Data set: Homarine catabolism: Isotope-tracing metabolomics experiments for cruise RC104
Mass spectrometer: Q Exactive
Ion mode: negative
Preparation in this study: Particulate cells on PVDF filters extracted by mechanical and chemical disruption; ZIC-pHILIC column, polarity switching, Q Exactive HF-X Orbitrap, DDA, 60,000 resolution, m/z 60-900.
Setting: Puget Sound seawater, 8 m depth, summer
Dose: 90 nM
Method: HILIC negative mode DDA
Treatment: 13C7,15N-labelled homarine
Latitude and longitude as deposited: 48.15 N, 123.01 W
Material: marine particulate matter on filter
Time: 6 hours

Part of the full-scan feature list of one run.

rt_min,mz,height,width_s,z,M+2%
12.21,61.9980,2.9e4,13,-,-
12.21,108.0190,2.8e4,6,-,-
12.21,125.0344,2.6e4,9,-,-
12.21,93.0081,2.5e4,9,-,-
12.21,152.0455,1.9e4,9,-,-
12.21,113.0343,1.9e4,28,-,-
12.21,65.9972,1.9e4,23,-,-
12.21,133.0589,1.7e4,23,-,-
12.21,164.0456,1.6e4,27,-,-
12.21,296.8972,1.4e4,12,-,-
12.23,61.0004,1.0e5,20,-,-
12.23,145.0509,9.0e4,6,1,-
12.23,148.0505,6.4e4,13,-,-
12.23,121.0507,5.5e4,24,-,-
12.23,118.0398,5.5e4,21,-,-
12.23,107.0431,5.2e4,10,-,-
12.23,163.0615,5.1e4,10,-,-
12.23,130.0398,4.7e4,32,-,-
12.23,150.0662,4.3e4,13,-,-
12.23,124.0504,3.9e4,11,-,-
12.23,134.9594,3.1e4,27,-,-
12.23,111.0187,2.9e4,24,-,-
12.23,186.0776,2.7e4,16,-,-
12.23,121.0394,2.7e4,10,-,-
12.23,96.0554,2.3e4,9,-,-
12.23,149.0458,2.1e4,45,-,-
12.23,202.0727,1.9e4,24,-,-
12.23,133.0395,1.8e4,35,-,-
12.23,173.0823,1.7e4,17,-,-
12.23,254.9123,1.5e4,16,-,-
12.23,198.0778,1.5e4,14,-,-
12.25,105.0445,7.6e4,23,-,-
12.25,61.0361,3.5e4,19,-,-
12.25,140.0454,1.6e4,16,-,-
12.27,211.2791,3.9e4,16,-,-
12.29,61.1149,7.4e4,14,-,-
12.29,144.0142,5.1e4,20,-,-
12.31,104.0340,1.0e5,20,-,-
12.31,61.9980,2.7e4,35,-,-
12.31,172.9570,2.2e4,57,-,-
12.31,211.0664,1.5e4,61,-,-
12.31,121.0031,1.3e4,53,-,-
12.31,158.9553,1.3e4,22,-,-
12.31,143.0339,1.2e4,39,-,-
12.33,61.0164,2.9e4,16,-,-
12.33,214.0479,1.9e4,20,-,-
12.33,159.9918,1.8e4,20,-,-
12.36,147.0418,1.1e5,19,1,-
12.36,150.0582,3.0e4,20,-,-
12.36,181.0133,2.9e4,28,-,-
12.36,192.0388,1.9e4,20,-,-
12.36,107.0652,1.9e4,9,-,-
12.36,96.9104,1.8e4,18,-,-
12.36,106.0681,1.8e4,19,-,-
12.36,188.0225,1.7e4,21,-,-
12.36,217.9827,1.4e4,13,-,-
12.36,134.0475,1.4e4,8,-,-
12.38,128.0341,1.1e5,22,-,-
12.38,186.0250,1.0e5,20,-,-
12.38,120.0554,8.4e4,24,-,-
12.38,122.0347,7.6e4,16,-,-
12.38,136.0504,7.5e4,21,-,-
12.38,131.0351,7.4e4,7,-,-
12.38,133.0508,6.0e4,20,-,-
12.38,159.0666,4.5e4,11,-,-
12.38,147.0665,4.4e4,18,-,-
12.38,162.0662,4.2e4,7,-,-
12.38,149.0549,3.6e4,11,-,-
12.38,244.0159,3.1e4,23,-,-
12.38,144.0555,2.9e4,11,-,-
12.38,160.0506,2.7e4,11,-,-
12.38,151.0552,2.5e4,24,-,-
12.38,116.0241,2.4e4,28,-,-
12.38,172.0619,2.4e4,8,-,-
12.38,166.0611,2.2e4,9,-,-
12.38,119.0238,2.0e4,25,-,-
12.38,89.0132,1.9e4,28,-,-
12.38,139.0504,1.8e4,17,-,-
12.38,110.0428,1.7e4,26,-,-
12.38,138.0297,1.6e4,28,-,-
12.38,187.0617,1.6e4,11,-,-
12.38,61.0256,1.5e4,13,-,-
12.38,135.0665,1.5e4,8,-,-
12.38,245.0168,1.3e4,17,-,-
12.40,202.0027,3.3e4,21,-,-
12.40,118.0034,1.6e4,27,-,-
12.40,127.8961,1.5e4,17,-,-
12.40,246.0135,1.4e4,24,-,-
12.40,284.0086,1.3e4,25,-,-
12.43,157.0148,7.6e4,92,-,-
12.43,212.1314,3.3e4,10,-,-
12.43,165.0772,1.5e4,25,-,-
12.45,211.2793,4.2e4,13,-,-
12.45,168.0268,3.4e4,21,-,-
12.45,116.9272,3.3e4,131,-,-
12.45,146.9648,1.7e4,28,-,-
12.45,134.0711,1.7e4,38,-,-
12.45,61.0018,1.7e4,82,-,-
12.45,112.0391,1.5e4,19,-,-
12.45,61.0042,1.3e4,40,-,-
12.46,171.0666,3.9e4,14,-,-
12.46,226.0177,2.8e4,20,-,-
12.46,80.0104,2.3e4,86,-,-
12.46,177.0772,2.0e4,31,-,-
12.46,116.9583,1.6e4,71,-,-
12.46,190.0726,1.5e4,6,-,-
12.46,92.9660,1.2e4,25,-,-
12.48,259.9937,2.2e4,24,-,-
12.48,150.0518,2.0e4,21,-,-
12.48,191.0418,1.7e4,21,-,-
12.48,119.0602,1.2e4,25,-,-
12.50,136.8619,2.9e4,18,-,-
12.50,317.0544,2.7e4,15,-,-
12.50,115.0388,2.5e4,106,-,-
12.50,293.1757,1.9e4,51,-,-
12.52,212.0168,3.5e4,27,-,-
12.52,221.1539,1.9e4,44,-,-
12.52,158.9553,1.8e4,4,-,-
12.55,131.0814,4.8e4,17,-,-
12.55,174.0874,4.6e4,17,-,-
12.57,61.0364,2.0e4,13,-,-
12.59,61.1149,7.9e4,7,-,-
12.59,131.0351,5.3e4,5,-,-
12.59,90.0084,2.8e4,33,-,-
12.59,160.0605,2.7e4,18,-,-
12.59,61.0163,2.4e4,25,-,-
12.59,270.0654,1.7e4,35,-,-
12.62,61.0257,1.8e4,14,-,-
12.62,143.9145,1.7e4,34,-,-
12.63,125.8990,3.3e4,108,-,-
12.63,159.0288,2.8e4,10,-,-
12.65,131.0337,4.1e4,25,-,-
12.66,161.0445,2.5e4,49,-,-
12.68,147.0287,2.4e4,11,-,-
12.71,131.0351,5.7e4,9,-,-
12.71,135.0552,1.4e4,43,-,-
12.71,220.9158,1.3e4,11,-,-
12.73,212.1305,3.6e4,30,-,-
12.73,187.0248,1.6e4,35,-,-
12.73,172.0089,1.4e4,6,-,-
12.73,248.9728,1.2e4,16,-,-
12.75,214.0806,1.1e5,5,-,-
12.77,61.1149,6.2e4,9,-,-
12.77,191.9747,5.1e4,120,1,-
12.77,212.1228,1.8e4,35,-,-
12.77,200.9528,1.6e4,31,-,-
12.77,296.8973,1.3e4,11,-,-
12.80,125.8978,2.4e4,28,-,-
12.82,87.0438,4.0e4,93,-,-
12.82,129.0181,3.5e4,27,-,-
12.82,300.9236,1.4e4,39,-,-
12.85,172.0091,1.7e4,15,-,-
12.85,160.9532,1.5e4,47,-,-
12.88,61.0166,4.2e4,15,-,-
12.88,212.0255,1.6e4,74,-,-
12.88,212.2368,1.5e4,7,-,-
12.88,254.9124,1.3e4,18,-,-
12.90,94.9917,2.7e4,67,-,-
12.90,61.9979,2.5e4,5,-,-
12.90,341.1085,2.0e4,19,-,-
12.90,264.9103,1.5e4,20,-,-
12.90,121.0314,1.3e4,14,-,-
12.90,138.0185,1.3e4,104,-,-
12.92,206.1622,1.6e4,163,-,-
12.92,103.9189,1.5e4,49,-,-
12.92,283.8798,1.3e4,20,-,-
12.94,165.0183,5.1e4,31,-,-
12.94,241.9227,2.3e4,19,-,-
12.94,304.8861,1.5e4,21,-,-
12.94,92.9276,1.4e4,16,-,-
12.97,61.1149,9.3e4,17,-,-
12.97,211.2789,5.1e4,19,-,-
12.97,212.8741,4.9e4,20,-,-
12.97,118.0214,1.7e4,17,-,-
12.97,248.9649,1.4e4,83,-,-
12.99,66.0084,3.2e4,19,-,-
12.99,274.9216,2.0e4,91,-,-
12.99,199.9376,1.4e4,11,-,-
12.99,171.0190,1.3e4,10,-,-
13.01,214.9330,4.3e4,53,-,-
13.01,121.0282,4.2e4,40,-,-
13.01,232.9237,1.8e4,96,-,-
13.01,270.0654,1.6e4,44,-,-
13.01,340.9159,1.3e4,20,-,-
13.02,173.9766,2.9e4,107,-,-
13.02,264.9427,1.9e4,69,-,-
13.02,290.9221,1.3e4,58,-,-
13.04,68.0128,6.1e4,10,-,-
13.04,86.0234,4.3e4,61,-,-
13.04,138.0661,3.9e4,10,-,-
13.04,212.0180,3.5e4,17,-,-
13.04,73.0281,3.4e4,33,-,-
13.04,173.0823,1.8e4,15,-,-
13.04,110.0428,1.8e4,29,-,-
13.04,84.0190,1.5e4,17,-,-
13.07,61.0166,3.2e4,20,-,-
13.07,80.0104,2.5e4,24,-,-
13.09,147.0287,1.2e5,38,-,-
13.09,141.0002,7.2e4,85,-,-
13.09,167.9962,2.8e4,24,-,-
